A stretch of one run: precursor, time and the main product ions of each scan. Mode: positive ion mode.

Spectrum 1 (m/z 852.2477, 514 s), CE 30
strong (>30%): 669.4852 146.9816
medium (5-30%): 793.4742 184.0730 647.5050
weak (<5%): 363.2909

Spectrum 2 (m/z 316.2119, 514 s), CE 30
strong (>30%): 137.1315 286.0179 56.9406

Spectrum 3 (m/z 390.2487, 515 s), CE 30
strong (>30%): 149.0235
medium (5-30%): 51.9623 334.8282 151.0870 103.9085

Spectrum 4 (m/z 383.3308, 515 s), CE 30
strong (>30%): 383.3335 359.8289
medium (5-30%): 125.8822 355.1140

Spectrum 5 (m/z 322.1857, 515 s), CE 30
strong (>30%): 105.3143 76.3963 124.8139 53.3026 54.6301 69.5500 146.0830

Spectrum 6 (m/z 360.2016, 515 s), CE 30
strong (>30%): 204.9847 55.7017 50.0685 203.2913 98.4147 108.6636

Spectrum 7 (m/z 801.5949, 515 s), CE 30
strong (>30%): 184.0730 619.4720 146.9814
medium (5-30%): 86.0963 743.4705 597.4887 227.0591 250.0471 88.1046

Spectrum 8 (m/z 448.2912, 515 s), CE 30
strong (>30%): 195.1698 261.6653 60.2763 121.9636 226.1431 76.8287 56.1979

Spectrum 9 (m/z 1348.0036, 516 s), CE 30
strong (>30%): 184.0732
medium (5-30%): 780.5533
weak (<5%): 250.2258 307.1799

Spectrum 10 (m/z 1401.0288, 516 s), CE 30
strong (>30%): 184.0732
medium (5-30%): 266.9031 414.8540 238.7766

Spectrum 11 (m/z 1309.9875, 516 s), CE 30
strong (>30%): 184.0732
medium (5-30%): 742.5378
weak (<5%): 628.2719 528.9296 241.7950 397.3512

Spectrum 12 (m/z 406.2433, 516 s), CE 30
strong (>30%): 333.5352 82.6432 240.2188 51.1519 158.4668 75.1742

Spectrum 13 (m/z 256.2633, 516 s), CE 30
strong (>30%): 256.2619
medium (5-30%): 55.8232 137.1890 53.4276 87.4431

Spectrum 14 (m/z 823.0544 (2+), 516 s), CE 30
strong (>30%): 184.0728
medium (5-30%): 858.0876 277.6693 671.0957 631.4771 852.5551 171.1808 209.7497

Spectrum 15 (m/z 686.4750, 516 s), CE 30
strong (>30%): 355.0703 299.0622 545.4571 223.0635 281.0503
medium (5-30%): 267.0010 176.0643 120.0574

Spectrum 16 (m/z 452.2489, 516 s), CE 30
strong (>30%): 72.6145 110.2674 135.8654 170.8913 52.8312

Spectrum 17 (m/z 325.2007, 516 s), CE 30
strong (>30%): 296.4964 112.4791 61.6931 156.5923 52.8165 97.7400

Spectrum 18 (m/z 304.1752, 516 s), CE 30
strong (>30%): 283.7207 235.0905 113.0596 117.1017 55.9335

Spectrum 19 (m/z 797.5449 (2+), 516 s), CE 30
strong (>30%): 184.0734
medium (5-30%): 185.0769 186.0774 1436.1001 1350.3812 795.0087 170.8029 253.9033

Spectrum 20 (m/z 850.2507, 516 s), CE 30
strong (>30%): 184.0732
medium (5-30%): 792.5558

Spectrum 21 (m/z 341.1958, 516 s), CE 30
strong (>30%): 242.3034 227.1216 109.9985 203.9688 100.0176

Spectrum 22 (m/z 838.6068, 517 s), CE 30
strong (>30%): 184.0731
weak (<5%): 780.5518

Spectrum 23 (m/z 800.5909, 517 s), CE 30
strong (>30%): 184.0732
weak (<5%): 742.5367

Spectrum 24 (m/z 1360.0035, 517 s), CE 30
strong (>30%): 184.0732
medium (5-30%): 185.0770 286.7350 1111.8571 505.1139 1192.1510 203.8610

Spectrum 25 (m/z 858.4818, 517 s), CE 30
strong (>30%): 184.0732 119.0852 427.2505
medium (5-30%): 185.0762 300.0140
weak (<5%): 186.0787 404.2371

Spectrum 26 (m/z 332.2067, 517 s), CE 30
strong (>30%): 169.0863 102.1526 86.4566 90.2804 99.9336 136.2853

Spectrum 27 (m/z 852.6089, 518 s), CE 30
strong (>30%): 669.4847 146.9816
medium (5-30%): 793.4793 184.0733 670.4904 647.5046
weak (<5%): 794.4828 363.2884

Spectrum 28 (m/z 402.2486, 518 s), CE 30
strong (>30%): 88.1123 260.2342 59.8975 328.1321

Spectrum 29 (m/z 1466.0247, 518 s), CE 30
strong (>30%): 184.0733
medium (5-30%): 742.5402
weak (<5%): 150.0492

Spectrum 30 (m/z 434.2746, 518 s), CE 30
strong (>30%): 88.1118 74.0079 290.1565 314.9241 79.0417

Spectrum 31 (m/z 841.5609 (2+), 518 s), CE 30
strong (>30%): 184.0731
medium (5-30%): 427.2489 460.2750 476.6649

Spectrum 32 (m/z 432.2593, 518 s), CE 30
strong (>30%): 88.1119 76.0655 128.1528 102.8990

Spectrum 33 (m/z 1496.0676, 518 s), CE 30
strong (>30%): 184.0731
medium (5-30%): 754.5437 742.5366

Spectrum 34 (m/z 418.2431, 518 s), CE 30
strong (>30%): 52.2428 165.3434 62.6504 179.5522

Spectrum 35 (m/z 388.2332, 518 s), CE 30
strong (>30%): 88.1117 377.1283 127.0061 384.4288

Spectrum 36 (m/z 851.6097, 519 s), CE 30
strong (>30%): 184.0732 669.4854
medium (5-30%): 146.9821 185.0770 793.4968

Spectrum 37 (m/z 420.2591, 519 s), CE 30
strong (>30%): 96.0940 122.0858 137.7465

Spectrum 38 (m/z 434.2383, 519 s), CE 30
strong (>30%): 65.5966 64.8537 171.4913 219.6478 70.3107

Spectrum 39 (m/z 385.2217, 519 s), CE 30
strong (>30%): 97.0646 109.0645 298.9512 94.9608 326.1959

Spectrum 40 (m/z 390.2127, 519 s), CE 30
strong (>30%): 149.0230
medium (5-30%): 93.2218 315.2623 388.4927 114.7831

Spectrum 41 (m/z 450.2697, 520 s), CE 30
strong (>30%): 88.1124 236.6784 78.3292 131.7079 265.3965 97.9976 152.5177 90.8950

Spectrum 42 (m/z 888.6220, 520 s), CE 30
strong (>30%): 184.0730
medium (5-30%): 119.0856 428.2491
weak (<5%): 830.5677

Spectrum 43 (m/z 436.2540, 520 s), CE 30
strong (>30%): 149.0232 299.1185 331.1126 362.6926 413.4644

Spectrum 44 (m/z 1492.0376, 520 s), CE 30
strong (>30%): 184.0730
weak (<5%): 153.4352 375.1523 362.5065

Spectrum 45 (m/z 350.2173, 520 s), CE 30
strong (>30%): 63.1167 156.3126 103.5673 202.3142

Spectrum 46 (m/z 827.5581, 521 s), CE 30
strong (>30%): 184.0732
medium (5-30%): 146.9813 611.5032 327.2916 645.4894 185.0776 644.4674
weak (<5%): 360.8262 109.1015 467.2831 236.0906 769.5305 86.8807 510.3714 111.9595

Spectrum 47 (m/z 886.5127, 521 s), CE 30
strong (>30%): 119.0851 427.2525 184.0724
medium (5-30%): 133.0648 349.7024 195.9373

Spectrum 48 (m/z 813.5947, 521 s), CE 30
strong (>30%): 631.4689 146.9816 184.0734
medium (5-30%): 755.4559 86.0963 609.4917 325.2733 185.0757
weak (<5%): 453.2412 101.0903

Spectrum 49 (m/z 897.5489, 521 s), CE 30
strong (>30%): 184.0734 637.5198 353.3058
medium (5-30%): 632.4833 95.0854 146.9820 302.0550 780.5632 361.9013 180.1874

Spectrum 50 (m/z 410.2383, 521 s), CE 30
strong (>30%): 194.6627 139.2180 125.0456 250.7287 357.6811

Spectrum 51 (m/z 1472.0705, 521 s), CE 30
strong (>30%): 184.0731
medium (5-30%): 185.0759 184.0932 184.0526

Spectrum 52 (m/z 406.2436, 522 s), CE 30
strong (>30%): 52.2102 244.6613 154.4402 334.8861

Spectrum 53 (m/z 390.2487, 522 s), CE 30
strong (>30%): 149.0231
medium (5-30%): 88.1123 62.0726 140.8243

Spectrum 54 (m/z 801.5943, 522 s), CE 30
strong (>30%): 619.4697 146.9818 184.0731 743.4617
medium (5-30%): 86.0963 597.4895
weak (<5%): 269.7573

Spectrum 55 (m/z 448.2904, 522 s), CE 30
strong (>30%): 88.1119 71.4458 147.1298 79.2929 51.1810 88.2387

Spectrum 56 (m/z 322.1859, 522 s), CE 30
strong (>30%): 56.2241 106.4473 50.6943 171.3110 126.8697 162.6277 163.3097

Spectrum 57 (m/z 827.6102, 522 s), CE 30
strong (>30%): 184.0728 645.4852 146.9816
medium (5-30%): 611.5012 327.2889 769.4846 102.0552 623.5014 185.0757 644.4734 465.9945
weak (<5%): 711.6498 131.0858 97.1015 102.0137 145.1008

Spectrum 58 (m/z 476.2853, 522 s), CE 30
strong (>30%): 386.2084 87.2178 66.5395 97.3063 117.9086

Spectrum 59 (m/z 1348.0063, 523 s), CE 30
strong (>30%): 184.0733 483.4081 174.0669 259.2127

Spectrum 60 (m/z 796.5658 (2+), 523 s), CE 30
strong (>30%): 184.0732 185.0769 186.0778
medium (5-30%): 187.0813 611.5060 796.5593
weak (<5%): 206.5552 167.2301 561.6470 160.4314

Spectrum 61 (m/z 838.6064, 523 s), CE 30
strong (>30%): 184.0731
medium (5-30%): 780.5541

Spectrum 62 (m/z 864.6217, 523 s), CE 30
strong (>30%): 184.0731

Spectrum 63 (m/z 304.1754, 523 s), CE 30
strong (>30%): 140.8205 55.9081 218.8694 65.0099

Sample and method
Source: Caenorhabditis elegans
Mass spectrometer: Thermo Orbitrap ID-X Tribrid
Run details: material: whole worms (day 1 adults); medium: NGM plates with OP50, 51 mM NaCl; genotype: wild type; time: day 1 adult; method: positive mode lipidomics, C18; sample source: C.Elegans tissue
Project: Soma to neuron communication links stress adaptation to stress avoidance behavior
